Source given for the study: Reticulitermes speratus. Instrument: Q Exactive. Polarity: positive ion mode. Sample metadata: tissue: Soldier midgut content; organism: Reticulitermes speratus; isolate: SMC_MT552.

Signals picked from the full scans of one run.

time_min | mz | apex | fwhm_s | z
22.96 | 335.971 | 2.7e4 | 20 | -
22.96 | 317.936 | 2.5e4 | 12 | -
23.00 | 595.505 | 1.1e5 | 10 | 1
23.02 | 527.403 | 3.2e4 | 14 | -
23.05 | 551.490 | 1.3e5 | 12 | 1
23.05 | 573.471 | 4.9e4 | 9 | 1
23.05 | 380.948 | 2.8e4 | 62 | -
23.05 | 555.354 | 2.6e4 | 58 | -
23.14 | 353.352 | 8.2e4 | 8 | 1
23.14 | 321.206 | 2.2e4 | 42 | -
23.14 | 283.225 | 2.2e4 | 27 | -
23.14 | 784.491 | 2.2e4 | 60 | -
23.16 | 319.299 | 1.2e5 | 12 | 1
23.16 | 374.282 | 9.9e4 | 8 | -
23.16 | 273.095 | 2.8e4 | 154 | -
23.16 | 415.342 | 2.2e4 | 26 | -
23.19 | 301.126 | 1.3e5 | 1384 | -
23.19 | 491.457 | 1.1e5 | 10 | 1
23.19 | 605.487 | 5.4e4 | 9 | -
23.19 | 794.325 | 3.1e4 | 34 | -
23.19 | 381.384 | 2.7e4 | 8 | -
23.19 | 297.082 | 2.2e4 | 51 | -
23.19 | 385.351 | 2.2e4 | 28 | -
23.23 | 452.313 | 6.3e4 | 11 | -
23.23 | 409.271 | 2.9e4 | 34 | -
23.23 | 341.905 | 2.8e4 | 116 | -
23.25 | 388.342 | 9.1e4 | 37 | -
23.25 | 254.211 | 3.4e4 | 14 | -
23.25 | 434.853 | 2.6e4 | 24 | -
23.28 | 389.346 | 4.0e4 | 16 | -
23.28 | 355.284 | 2.4e4 | 57 | -
23.31 | 251.047 | 2.2e4 | 20 | -
23.34 | 304.267 | 4.9e4 | 38 | -
23.37 | 478.178 | 7.6e4 | 11 | 1
23.37 | 726.450 | 6.8e4 | 9 | 1
23.37 | 622.444 | 5.2e4 | 26 | 1
23.37 | 342.264 | 2.9e4 | 161 | -
23.37 | 252.882 | 2.5e4 | 51 | -
23.40 | 433.214 | 3.1e4 | 71 | -
23.40 | 300.024 | 2.7e4 | 68 | -
23.40 | 422.290 | 2.4e4 | 20 | -
23.40 | 746.563 | 2.4e4 | 9 | -
23.43 | 483.879 | 2.7e4 | 9 | -
23.43 | 373.901 | 2.4e4 | 22 | -
23.45 | 267.009 | 2.6e4 | 159 | -
23.45 | 828.517 | 2.4e4 | 54 | -
23.47 | 545.421 | 3.9e4 | 8 | -
23.47 | 441.888 | 3.2e4 | 78 | -
23.50 | 323.957 | 3.0e4 | 89 | -
23.50 | 483.377 | 2.3e4 | 11 | -
23.55 | 291.990 | 2.4e4 | 24 | -
23.58 | 832.241 | 3.2e4 | 252 | -
23.58 | 318.191 | 2.4e4 | 24 | -
23.58 | 330.916 | 2.4e4 | 21 | -
23.58 | 394.353 | 2.2e4 | 13 | -
23.63 | 633.460 | 3.7e4 | 11 | -
23.63 | 361.913 | 2.8e4 | 17 | -
23.63 | 676.298 | 2.6e4 | 66 | -
23.63 | 784.491 | 2.3e4 | 19 | -
23.69 | 285.969 | 4.0e4 | 62 | -
23.69 | 297.082 | 2.7e4 | 31 | -
23.69 | 794.325 | 2.2e4 | 14 | -
23.71 | 326.295 | 2.4e4 | 85 | -
23.74 | 304.230 | 4.8e4 | 55 | -
23.74 | 833.241 | 3.0e4 | 66 | 1
23.77 | 401.764 | 2.5e4 | 23 | -
23.79 | 336.326 | 1.3e5 | 15 | 1
23.79 | 254.881 | 2.6e4 | 18 | -
23.82 | 688.500 | 3.7e4 | 17 | -
23.84 | 860.667 | 3.0e4 | 18 | -
23.84 | 245.175 | 2.2e4 | 42 | -
23.86 | 555.354 | 2.2e4 | 32 | -
23.92 | 545.420 | 3.1e4 | 19 | -
23.92 | 379.098 | 2.6e4 | 200 | -
23.98 | 378.978 | 1.2e5 | 7 | -
23.98 | 350.982 | 1.2e5 | 9 | -
23.98 | 256.087 | 1.1e5 | 206 | -
23.98 | 377.018 | 8.8e4 | 9 | -
23.98 | 238.064 | 8.2e4 | 7 | -
23.98 | 513.842 | 6.9e4 | 12 | -
23.98 | 364.986 | 5.5e4 | 7 | -
23.98 | 359.994 | 5.0e4 | 189 | -
23.98 | 392.994 | 3.7e4 | 33 | -
23.98 | 334.960 | 3.0e4 | 81 | -
23.98 | 276.121 | 2.5e4 | 193 | -
23.98 | 658.511 | 2.5e4 | 33 | -
23.98 | 247.086 | 2.4e4 | 9 | -
23.98 | 387.952 | 2.4e4 | 35 | -
23.98 | 354.932 | 2.3e4 | 15 | -
24.01 | 916.569 | 4.3e4 | 70 | -
24.01 | 526.432 | 2.8e4 | 167 | -
24.04 | 324.326 | 5.4e4 | 15 | -
24.04 | 385.220 | 2.5e4 | 57 | -
24.07 | 533.341 | 8.9e4 | 15 | -
24.07 | 473.282 | 5.5e4 | 10 | 1
24.07 | 256.263 | 2.1e4 | 43 | -
24.09 | 490.307 | 7.7e4 | 8 | -
24.09 | 816.640 | 4.0e4 | 10 | -
24.09 | 441.298 | 2.3e4 | 84 | -
24.09 | 228.979 | 2.2e4 | 74 | -
24.12 | 477.442 | 7.7e4 | 12 | 1
24.12 | 274.274 | 2.3e4 | 50 | -
24.12 | 309.948 | 2.3e4 | 21 | -
24.12 | 294.867 | 2.3e4 | 39 | -
24.14 | 355.105 | 4.7e4 | 41 | -
24.14 | 282.905 | 3.1e4 | 79 | -
24.14 | 252.980 | 2.3e4 | 81 | -
24.17 | 372.883 | 3.0e4 | 18 | -
24.17 | 434.853 | 2.2e4 | 68 | -
24.20 | 302.972 | 3.0e4 | 12 | -
24.20 | 582.416 | 3.0e4 | 26 | -
24.20 | 373.901 | 2.8e4 | 64 | -
24.20 | 251.001 | 2.3e4 | 13 | -
24.20 | 687.202 | 2.2e4 | 28 | -
24.23 | 476.307 | 2.7e4 | 54 | -
24.23 | 565.363 | 2.5e4 | 60 | -
24.26 | 340.394 | 2.9e4 | 12 | -
24.26 | 384.839 | 2.4e4 | 12 | -
24.28 | 726.450 | 3.7e4 | 21 | -
24.28 | 437.345 | 2.7e4 | 35 | -
24.28 | 338.907 | 2.4e4 | 66 | -
24.31 | 325.292 | 1.1e5 | 94 | -
24.31 | 452.313 | 1.0e5 | 10 | 1
24.31 | 272.222 | 9.5e4 | 11 | -
24.31 | 254.212 | 4.2e4 | 13 | -
24.31 | 459.416 | 3.4e4 | 8 | -
24.31 | 283.225 | 2.8e4 | 54 | -
24.34 | 335.971 | 2.3e4 | 45 | -
24.34 | 306.894 | 2.2e4 | 149 | -
24.34 | 394.353 | 2.2e4 | 38 | -
24.34 | 279.032 | 2.2e4 | 175 | -
24.37 | 274.018 | 2.3e4 | 46 | -
24.37 | 386.254 | 2.2e4 | 125 | -
24.37 | 266.198 | 2.2e4 | 26 | -
24.39 | 555.354 | 2.6e4 | 13 | -
24.42 | 332.068 | 3.0e4 | 34 | -
24.42 | 441.888 | 2.7e4 | 107 | -
24.45 | 703.215 | 1.0e5 | 10 | 1
24.45 | 971.566 | 4.1e4 | 10 | -
24.45 | 338.009 | 3.2e4 | 44 | -
24.47 | 950.636 | 5.6e4 | 12 | -
24.47 | 238.015 | 4.6e4 | 52 | -
24.47 | 262.165 | 2.6e4 | 25 | -
24.50 | 405.300 | 3.8e4 | 16 | -
24.53 | 728.589 | 3.6e4 | 12 | -
24.53 | 425.914 | 2.5e4 | 128 | -
24.56 | 345.018 | 4.9e4 | 38 | -
24.59 | 531.450 | 9.1e4 | 10 | 1
24.59 | 547.424 | 7.0e4 | 10 | -
24.59 | 489.394 | 5.1e4 | 10 | -
24.59 | 370.404 | 2.7e4 | 10 | -
24.62 | 552.474 | 3.9e4 | 8 | -
24.64 | 385.368 | 3.0e4 | 29 | -
24.67 | 519.489 | 7.0e4 | 13 | 1
24.67 | 761.221 | 2.7e4 | 194 | -
24.69 | 367.357 | 2.3e4 | 27 | -
24.69 | 317.985 | 2.2e4 | 25 | -
24.77 | 684.563 | 3.6e4 | 11 | 1
24.77 | 784.490 | 2.3e4 | 49 | -
24.82 | 474.135 | 3.6e4 | 35 | -
24.82 | 833.242 | 2.7e4 | 39 | -
24.82 | 293.884 | 2.4e4 | 120 | -
24.85 | 289.063 | 2.3e4 | 29 | -
24.88 | 492.441 | 4.8e4 | 10 | -
24.88 | 304.263 | 3.2e4 | 20 | -
24.88 | 309.055 | 2.1e4 | 64 | -
24.90 | 400.379 | 4.9e4 | 61 | -
24.93 | 730.466 | 8.0e4 | 10 | 1
24.93 | 713.439 | 5.2e4 | 10 | -
24.96 | 336.326 | 5.1e4 | 15 | -
24.96 | 735.421 | 2.8e4 | 7 | -
24.96 | 321.206 | 2.3e4 | 133 | -
24.96 | 365.867 | 2.3e4 | 23 | -
24.98 | 383.352 | 7.1e4 | 24 | -
24.98 | 687.202 | 2.4e4 | 85 | -
25.06 | 659.268 | 1.2e5 | 11 | 1
25.06 | 621.311 | 8.3e4 | 11 | 1
25.06 | 643.293 | 5.4e4 | 11 | 1
25.06 | 236.908 | 4.4e4 | 180 | -
25.06 | 640.536 | 3.0e4 | 14 | -
25.06 | 681.369 | 2.5e4 | 6 | -
25.09 | 513.842 | 4.6e4 | 10 | -
25.09 | 570.458 | 3.2e4 | 81 | -
25.09 | 327.904 | 2.4e4 | 11 | -
25.11 | 307.256 | 2.2e4 | 92 | -
25.14 | 505.473 | 2.6e4 | 7 | -
25.17 | 400.415 | 2.2e4 | 14 | -
25.25 | 342.963 | 3.0e4 | 60 | -
25.25 | 429.373 | 2.6e4 | 18 | -
25.27 | 476.410 | 1.0e5 | 9 | 1
25.27 | 459.383 | 8.1e4 | 11 | -
25.27 | 497.339 | 4.9e4 | 11 | -
25.27 | 313.037 | 2.8e4 | 32 | -
25.27 | 229.143 | 2.2e4 | 21 | -
25.31 | 348.922 | 2.6e4 | 29 | -
25.33 | 477.442 | 3.4e4 | 13 | -
25.33 | 481.365 | 2.8e4 | 9 | -
25.33 | 272.011 | 2.3e4 | 47 | -
25.36 | 596.510 | 4.1e4 | 11 | -
25.43 | 287.089 | 2.5e4 | 45 | -
